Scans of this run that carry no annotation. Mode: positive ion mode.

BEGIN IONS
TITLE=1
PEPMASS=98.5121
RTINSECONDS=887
77.9990 9
86.0069 6
87.0042 100
88.0052 3
88.0219 2
90.9463 11
95.0117 8
96.0098 99
97.0099 5
END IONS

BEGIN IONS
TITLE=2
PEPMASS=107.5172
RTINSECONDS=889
86.0063 100
86.8729 20
88.9539 12
95.0114 96
96.0084 23
97.0080 27
104.0155 18
104.0362 18
END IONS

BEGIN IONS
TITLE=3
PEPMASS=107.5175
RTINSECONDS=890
86.0071 100
86.0665 20
87.0030 33
88.9546 18
95.0105 42
97.0155 19
END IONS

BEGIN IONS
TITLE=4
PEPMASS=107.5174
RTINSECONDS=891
77.0020 20
81.0323 15
86.0064 100
90.9460 15
95.0117 70
97.0068 19
104.0066 13
104.0348 19
END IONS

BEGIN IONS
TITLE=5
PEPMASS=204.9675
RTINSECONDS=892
134.9942 25
145.9316 24
153.9592 31
160.0166 31
160.1402 34
163.9407 70
172.0276 72
178.0589 83
180.9902 45
181.9533 58
184.0372 27
186.9550 39
189.9526 47
190.0723 34
192.0368 100
193.0469 36
202.0720 23
204.9663 43
END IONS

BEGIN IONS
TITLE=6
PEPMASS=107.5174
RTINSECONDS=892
86.0067 13
95.0120 100
96.0098 14
END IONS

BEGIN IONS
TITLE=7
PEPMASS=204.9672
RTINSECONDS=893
105.0364 22
114.9765 26
128.9541 21
157.0651 36
160.0147 43
165.9599 18
169.0072 25
169.9752 25
171.8346 41
172.0247 41
176.0020 20
179.0544 25
183.0368 18
186.9598 29
189.0583 19
192.0373 100
201.0512 35
204.9633 36
END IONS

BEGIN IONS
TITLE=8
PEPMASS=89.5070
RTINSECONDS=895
77.9987 9
86.0065 7
87.0039 100
88.0064 3
END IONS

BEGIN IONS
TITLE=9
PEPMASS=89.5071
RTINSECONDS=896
77.9988 4
86.0041 3
87.0039 100
END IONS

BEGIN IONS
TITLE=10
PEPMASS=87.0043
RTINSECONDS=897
84.9584 22
87.0043 100
END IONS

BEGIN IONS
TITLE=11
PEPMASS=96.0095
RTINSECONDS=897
86.0042 5
87.0046 100
88.0047 5
88.0234 5
88.9476 3
90.9482 6
96.0112 40
END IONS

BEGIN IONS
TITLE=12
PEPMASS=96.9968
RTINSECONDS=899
77.9984 7
87.0041 100
88.0162 5
88.0542 6
90.9486 32
95.0108 21
95.0861 7
END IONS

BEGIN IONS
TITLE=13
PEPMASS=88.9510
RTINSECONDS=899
74.9446 29
87.0041 100
END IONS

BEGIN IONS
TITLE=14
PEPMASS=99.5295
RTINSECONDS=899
77.9988 9
78.9980 4
85.9967 2
86.9587 6
87.0043 100
87.0827 3
88.0023 7
90.9476 23
95.0071 3
96.0102 72
97.0095 16
97.9531 2
END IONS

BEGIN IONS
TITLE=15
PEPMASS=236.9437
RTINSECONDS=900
160.9137 11
164.8901 8
168.9251 26
169.9302 24
170.9201 7
177.9016 7
178.9188 30
185.0499 14
186.9395 15
188.9135 9
195.9140 27
202.9254 9
203.9389 12
213.9244 100
214.9235 8
231.9318 25
234.9200 8
234.9527 12
END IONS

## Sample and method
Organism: Citrus sinensis
Acquired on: maXis 4G
Preparation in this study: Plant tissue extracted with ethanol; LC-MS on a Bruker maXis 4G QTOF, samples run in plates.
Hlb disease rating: 4.5
Strain: Parson Brown
Genotype: rootstock: Sour Orange
Material: Budwood
Health: Sick
Dataset: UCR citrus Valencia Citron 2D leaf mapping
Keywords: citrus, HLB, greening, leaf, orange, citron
